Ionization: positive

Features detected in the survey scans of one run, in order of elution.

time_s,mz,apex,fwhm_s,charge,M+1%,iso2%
728,620.247,1.5e1,5,-,-,-
728,436.262,6.1e1,7,-,-,-
728,186.961,3.6e1,6,-,-,-
728,184.983,3.4e1,13,-,-,-
728,476.246,2.6e1,5,1,46,-
728,651.170,2.5e1,2,-,-,-
728,553.171,1.6e1,4,-,-,-
729,277.176,6.9e1,2,-,-,-
729,561.257,2.1e1,4,-,-,-
729,1050.510,1.6e1,3,-,-,-
729,313.902,1.6e1,5,-,-,-
729,619.248,4.3e1,4,-,-,-
729,650.160,2.1e1,5,-,-,-
729,655.177,1.5e1,2,-,-,-
730,115.968,2.8e1,3,-,-,-
730,650.176,2.5e1,6,-,-,-
730,130.011,1.4e1,4,-,-,-
730,337.259,3.2e1,4,-,-,-
730,595.220,2.5e1,6,-,-,-
730,600.234,1.8e1,6,-,-,-
731,297.135,3.5e1,5,-,-,-
731,298.131,2.0e1,4,-,-,-
731,275.619,1.7e1,6,-,-,-
732,297.131,3.3e1,6,-,-,-
732,596.235,2.4e1,3,-,-,-
732,478.294,1.5e1,4,-,-,-
733,130.968,1.8e1,5,-,-,-
733,480.286,3.8e1,5,-,-,-
734,539.290,2.3e1,6,-,-,-
734,361.218,2.1e1,3,-,-,-
735,384.296,1.5e1,4,-,-,-
736,277.211,3.1e1,5,-,-,-
736,141.967,4.9e1,4,-,-,-
736,182.961,2.9e1,4,-,-,-
736,158.005,2.2e1,20,-,-,-
737,186.969,3.6e1,7,-,-,-
737,128.956,2.3e1,11,-,-,-
737,223.983,2.0e1,11,-,-,-
737,145.955,1.6e1,7,-,-,-
738,433.212,3.2e1,7,-,-,-
738,141.988,2.1e1,6,-,-,-
738,165.992,1.4e1,5,-,-,-
739,261.219,1.5e1,5,-,-,-
739,415.205,3.6e1,7,-,-,-
740,112.520,2.0e1,11,-,-,-
740,357.281,2.0e1,2,-,-,-
740,158.964,4.5e1,22,-,-,-
741,110.023,3.4e1,118,-,-,-
741,369.154,1.5e1,4,-,-,-
741,357.288,2.2e1,3,-,-,-
742,321.181,2.4e1,7,-,-,-
742,184.986,4.2e1,8,-,-,-
742,115.972,2.0e1,3,-,-,-
743,336.258,1.4e1,3,-,-,-
743,335.248,4.9e1,12,-,-,-
743,415.199,2.7e1,5,-,-,-
744,141.960,3.5e1,4,-,-,-
745,113.969,3.8e1,28,-,-,-
745,128.959,1.9e1,6,-,-,-
745,117.967,1.6e1,3,-,-,-
746,115.969,2.9e1,15,-,-,-
747,145.957,1.5e1,6,-,-,-
747,182.966,3.4e1,10,-,-,-
748,223.982,2.1e1,4,-,-,-
748,125.965,1.4e1,7,-,-,-
748,539.283,6.8e1,5,-,-,-
748,112.520,2.5e1,5,-,-,-
748,130.975,1.5e1,5,-,-,-
749,184.982,4.3e1,4,-,-,-
750,355.267,4.3e1,5,-,-,-
750,115.973,2.6e1,4,-,-,-
751,289.631,2.6e1,5,-,-,-
751,534.331,2.1e1,4,-,-,-
751,263.233,4.8e1,5,-,-,-
751,412.185,3.3e1,3,-,-,-
751,337.260,2.9e1,6,-,-,-
752,139.993,4.8e1,5,-,-,-
752,335.249,1.8e1,6,-,-,-
752,433.207,1.8e1,3,-,-,-
753,544.304,4.4e1,4,-,-,-
753,141.962,3.5e1,8,-,-,-
753,137.969,1.8e1,9,-,-,-
753,165.989,1.9e1,4,-,-,-
754,283.201,1.6e1,4,-,-,-
754,149.026,5.3e1,5,-,-,-
754,205.084,1.8e1,4,-,-,-
756,158.961,3.5e1,3,-,-,-
756,101.078,1.4e1,4,-,-,-
756,301.134,4.3e1,4,-,-,-
756,143.964,3.4e1,8,-,-,-
756,223.984,2.3e1,5,-,-,-
757,112.519,2.1e1,5,-,-,-
758,113.022,2.1e1,6,-,-,-
759,182.966,3.3e1,4,-,-,-
759,128.950,1.4e1,6,-,-,-
760,184.983,4.6e1,6,-,-,-
760,112.523,2.4e1,13,-,-,-
761,415.224,1.4e1,5,-,-,-
762,158.964,4.1e1,7,-,-,-
762,140.959,1.6e1,10,-,-,-
763,340.345,2.3e1,9,-,-,-
763,100.018,1.7e1,7,-,-,-
763,143.964,4.1e1,12,-,-,-
764,113.019,2.3e1,40,-,-,-
764,415.196,1.9e1,3,-,-,-
764,223.982,1.8e1,4,-,-,-
764,165.990,1.7e1,6,-,-,-
764,158.005,1.7e1,17,-,-,-
764,145.955,1.4e1,3,-,-,-
765,241.874,2.3e1,7,-,-,-
765,433.215,1.4e1,3,-,-,-
766,182.967,3.5e1,8,-,-,-
767,588.325,3.0e1,6,-,-,-
767,141.001,2.7e1,7,-,-,-
767,303.681,1.7e1,5,-,-,-
768,128.955,1.5e1,10,-,-,-
768,145.958,2.0e1,3,-,-,-
770,335.245,4.4e1,10,-,-,-
770,471.223,3.9e1,8,-,-,-
771,489.239,4.6e1,9,-,-,-
771,142.990,1.6e1,5,-,-,-
771,184.985,4.5e1,10,-,-,-
771,812.401,2.1e1,4,-,-,-
771,490.224,1.4e1,4,-,-,-
772,563.167,2.8e1,6,-,-,-
773,473.246,3.4e1,6,-,-,-
773,491.251,5.4e1,7,-,-,-
773,140.997,2.6e1,5,-,-,-
773,548.338,1.9e1,6,-,-,-
774,112.524,2.0e1,4,-,-,-
774,531.234,6.4e1,7,-,-,-
774,165.992,1.8e1,3,-,-,-
774,140.959,1.4e1,7,-,-,-
775,158.964,3.0e1,10,-,-,-
776,112.521,2.4e1,22,-,-,-
777,184.988,4.6e1,5,-,-,-
777,100.017,1.7e1,22,-,-,-
777,101.077,1.6e1,7,-,-,-
778,580.286,4.9e1,5,-,-,-
779,510.315,4.4e1,5,-,-,-
779,303.672,3.1e1,4,-,-,-
779,182.959,3.0e1,4,-,-,-
780,581.288,2.9e1,2,-,-,-
781,335.245,2.4e1,5,-,-,-
781,125.970,1.3e1,4,-,-,-
781,622.330,6.5e1,6,-,-,-
781,549.371,3.6e1,6,-,-,-
781,874.450,2.7e1,7,-,-,-
782,531.371,6.9e1,12,1,40,-
782,873.458,5.2e1,7,-,-,-
782,711.417,6.3e1,8,1,42,-
782,895.438,4.7e1,5,1,72,-
782,303.681,4.3e1,4,2,44,-
782,465.193,4.1e1,10,-,-,-
782,223.982,2.4e1,8,-,-,-
782,145.955,2.1e1,8,-,-,-
782,693.419,1.8e1,5,-,-,-
782,464.192,1.6e1,6,-,-,-
783,165.988,1.8e1,6,-,-,-
783,128.955,1.5e1,18,-,-,-
783,313.893,1.9e1,4,-,-,-
783,142.988,1.7e1,4,-,-,-
785,141.985,3.3e1,4,-,-,-
785,101.079,2.2e1,3,-,-,-
786,113.968,3.2e1,16,-,-,-
786,115.970,3.0e1,31,-,-,-
787,113.020,3.0e1,12,-,-,-
787,340.344,2.2e1,8,-,-,-
787,895.421,3.3e1,4,-,-,-
787,812.392,2.6e1,4,-,-,-
787,142.995,1.7e1,3,-,-,-
788,141.961,4.1e1,4,-,-,-
788,112.522,2.4e1,20,-,-,-
788,874.461,1.5e1,3,-,-,-
788,353.255,4.6e1,4,-,-,-
788,524.270,2.1e1,4,-,-,-
789,532.366,1.7e1,3,-,-,-
789,261.213,1.5e1,4,-,-,-
792,158.965,3.2e1,8,-,-,-
792,463.282,1.7e1,4,-,-,-
793,243.879,2.4e1,3,-,-,-
794,143.964,5.4e1,23,-,-,-
794,113.020,3.0e1,12,-,-,-
796,491.138,2.0e1,3,-,-,-
797,457.214,2.6e1,7,-,-,-
797,145.957,2.5e1,15,-,-,-
797,313.268,2.7e1,5,-,-,-
798,182.965,3.7e1,6,-,-,-
798,141.987,2.9e1,3,-,-,-
798,141.958,2.8e1,5,-,-,-
799,115.970,3.1e1,8,-,-,-
799,113.969,2.7e1,11,-,-,-
799,113.017,2.4e1,4,-,-,-
799,241.879,2.2e1,3,-,-,-
801,241.886,2.0e1,4,-,-,-
801,158.963,2.8e1,8,-,-,-
802,284.901,1.3e1,8,-,-,-
802,100.016,2.0e1,5,-,-,-
802,101.511,1.4e1,4,-,-,-
803,261.217,4.4e1,6,-,-,-
